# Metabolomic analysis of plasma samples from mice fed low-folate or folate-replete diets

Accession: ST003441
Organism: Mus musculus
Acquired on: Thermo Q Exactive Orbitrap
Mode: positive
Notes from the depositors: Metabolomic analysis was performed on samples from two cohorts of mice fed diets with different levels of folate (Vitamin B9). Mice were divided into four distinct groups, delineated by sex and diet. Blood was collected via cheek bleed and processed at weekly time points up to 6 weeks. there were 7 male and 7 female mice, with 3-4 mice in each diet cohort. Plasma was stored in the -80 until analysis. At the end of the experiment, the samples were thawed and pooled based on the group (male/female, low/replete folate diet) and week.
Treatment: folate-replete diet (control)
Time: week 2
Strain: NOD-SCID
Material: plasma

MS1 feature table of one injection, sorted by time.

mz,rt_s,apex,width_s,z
87.511,300,2.3e5,37,-
86.951,300,2.2e5,50,-
421.200,300,2.0e5,25,-
90.066,300,1.8e5,18,-
558.324,300,1.4e5,7,-
110.078,300,1.3e5,15,-
290.135,300,1.2e5,30,-
336.181,300,1.2e5,7,-
346.132,300,1.1e5,9,-
208.155,300,1.1e5,53,-
856.580,300,7.6e4,17,-
120.085,301,7.7e5,17,-
140.079,301,7.2e5,17,-
120.077,301,5.4e5,15,-
129.110,301,3.3e5,17,-
121.078,301,3.3e5,18,-
152.108,301,2.2e5,19,-
168.150,301,1.7e5,39,-
120.095,301,1.4e5,9,-
244.064,301,1.4e5,31,-
788.667,301,8.7e4,12,-
190.086,302,5.2e5,20,-
212.087,302,4.8e5,24,-
213.094,302,4.2e5,44,-
93.070,302,3.4e5,14,-
199.117,302,2.9e5,18,-
212.177,302,2.2e5,23,-
119.073,302,2.2e5,14,-
113.035,302,1.6e5,12,-
89.618,302,1.5e5,25,-
79.054,302,1.3e5,19,-
127.098,302,1.2e5,24,-
193.159,302,1.1e5,14,-
198.113,302,1.1e5,36,-
87.063,302,1.0e5,9,-
360.127,302,1.0e5,12,-
127.088,302,9.5e4,12,-
137.096,302,9.3e4,17,-
212.085,303,5.8e5,39,-
210.050,303,4.3e5,21,-
144.081,303,3.5e5,19,-
91.054,303,3.4e5,15,-
215.094,303,3.2e5,40,-
178.118,303,2.9e5,17,-
834.093,303,2.8e5,29,-
114.073,303,2.4e5,17,-
77.038,303,2.4e5,17,-
933.960,303,2.0e5,11,-
394.189,303,1.7e5,51,-
834.427,303,1.7e5,48,-
447.347,303,1.4e5,56,-
148.076,303,1.1e5,22,-
188.068,303,1.1e5,11,-
139.076,303,1.1e5,12,-
396.168,303,1.0e5,31,-
158.090,304,9.6e5,14,-
207.113,304,3.6e5,17,-
167.084,304,3.5e5,18,-
166.031,304,3.2e5,21,-
174.107,304,1.8e5,21,-
84.620,304,1.5e5,32,-
87.175,304,1.4e5,31,-
774.597,304,1.4e5,38,-
190.098,304,1.3e5,196,-
549.301,304,1.3e5,15,-
882.774,304,1.3e5,15,3
203.184,304,1.2e5,30,-
269.035,304,1.2e5,15,-
302.171,304,1.1e5,46,-
166.062,304,1.0e5,9,-
121.065,304,9.5e4,14,-
182.085,304,8.9e4,15,-
157.087,304,8.8e4,19,-
276.180,304,8.5e4,17,-
145.979,304,7.7e4,12,-
120.116,305,3.6e5,8,-
84.509,305,3.0e5,37,-
128.108,305,2.0e5,15,-
132.052,305,1.9e5,17,-
151.061,305,1.5e5,20,-
120.066,305,1.5e5,13,-
422.184,305,1.4e5,24,-
87.044,305,1.1e5,142,-
198.096,305,8.8e4,12,-
434.038,305,8.7e4,59,-
166.080,307,4.7e5,8,-
169.085,307,2.9e5,19,-
129.066,307,2.1e5,12,-
217.140,307,2.0e5,19,-
933.458,307,1.3e5,14,-
796.583,307,1.3e5,33,-
416.028,307,1.2e5,21,-
92.732,307,1.0e5,23,-
414.245,307,8.9e4,13,-
180.102,307,8.5e4,32,-
833.424,308,3.6e5,23,-
269.074,308,1.8e5,17,-
353.207,308,1.7e5,15,-
192.102,308,1.5e5,29,-
731.605,308,1.5e5,38,-
176.053,308,1.4e5,18,-
128.097,308,1.1e5,17,-
89.729,308,9.4e4,23,-
155.082,308,8.7e4,8,-
125.082,308,8.1e4,33,-
85.076,309,6.8e5,6,-
98.071,309,4.4e5,8,-
129.066,309,2.1e5,25,-
99.055,309,1.3e5,33,-
156.066,309,1.1e5,24,-
787.663,309,1.1e5,21,-
87.062,309,1.1e5,11,-
176.177,309,1.0e5,9,-
387.224,309,1.0e5,29,-
746.604,309,9.9e4,8,-
120.056,309,8.0e4,23,-
828.417,310,7.6e5,31,-
194.085,310,6.3e5,150,-
103.955,310,4.2e5,178,-
328.139,310,4.0e5,27,-
835.744,310,2.4e5,24,-
828.551,310,1.8e5,40,-
91.054,310,1.8e5,11,-
404.218,310,1.7e5,22,-
172.153,310,1.7e5,53,-
129.144,310,1.3e5,13,-
781.254,310,1.2e5,14,-
127.050,310,1.1e5,27,-
246.134,310,1.1e5,25,-
143.118,310,8.4e4,13,-
146.983,310,7.6e4,12,-
165.076,311,1.6e5,19,-
247.093,311,1.5e5,11,-
226.107,311,1.3e5,31,-
170.118,311,9.0e4,24,-
115.050,311,8.9e4,12,-
190.117,311,8.0e4,11,-
175.148,311,7.7e4,12,-
384.221,313,2.2e5,30,-
212.081,313,2.0e5,11,-
199.169,313,1.6e5,187,-
338.167,313,1.4e5,18,-
301.139,313,1.4e5,17,-
746.568,313,1.1e5,12,-
161.096,313,9.5e4,19,-
85.076,314,5.6e5,12,-
286.140,314,1.8e5,33,-
128.082,314,1.3e5,26,-
864.576,314,9.0e4,17,-
182.102,314,9.0e4,6,-
113.090,314,8.8e4,10,-
794.603,314,7.9e4,13,-
827.748,315,7.5e5,43,3
214.099,315,5.4e5,45,1
833.759,315,4.1e5,42,-
329.142,315,8.7e4,21,-
140.143,315,8.5e4,10,-
251.054,315,7.9e4,41,-
189.073,316,4.0e5,17,-
84.396,316,2.2e5,14,-
628.538,316,1.1e5,7,-
212.128,316,9.9e4,32,-
159.113,316,8.6e4,20,-
136.087,316,7.7e4,27,-
872.769,316,7.6e4,14,-
828.751,317,5.1e5,37,-
313.091,317,3.6e5,12,-
829.086,317,2.4e5,6,-
423.183,317,2.4e5,19,-
212.178,317,2.1e5,20,-
139.098,317,1.8e5,20,-
146.081,317,1.7e5,32,-
212.011,317,1.5e5,10,-
366.210,317,1.2e5,21,-
173.117,317,9.9e4,18,-
598.299,317,9.4e4,20,-
331.002,317,9.0e4,13,-
900.799,317,8.8e4,7,-
232.118,317,8.5e4,12,-
120.087,317,7.9e4,5,-
210.115,319,6.5e5,10,-
212.109,319,1.9e5,10,-
101.040,319,1.8e5,8,-
201.087,319,1.5e5,37,-
227.139,319,1.4e5,39,-
834.759,319,1.1e5,13,-
414.121,319,1.1e5,10,-
250.988,319,1.1e5,39,-
336.181,319,7.5e4,36,-
193.088,320,6.5e5,11,-
210.124,320,2.1e5,24,-
310.147,320,1.5e5,11,-
212.174,320,1.5e5,14,-
210.134,320,1.0e5,18,-
178.086,320,9.0e4,29,-
206.140,320,8.7e4,25,-
309.151,320,8.6e4,7,-
196.072,320,8.3e4,11,-
175.077,320,8.1e4,7,-
314.088,321,6.1e5,11,-
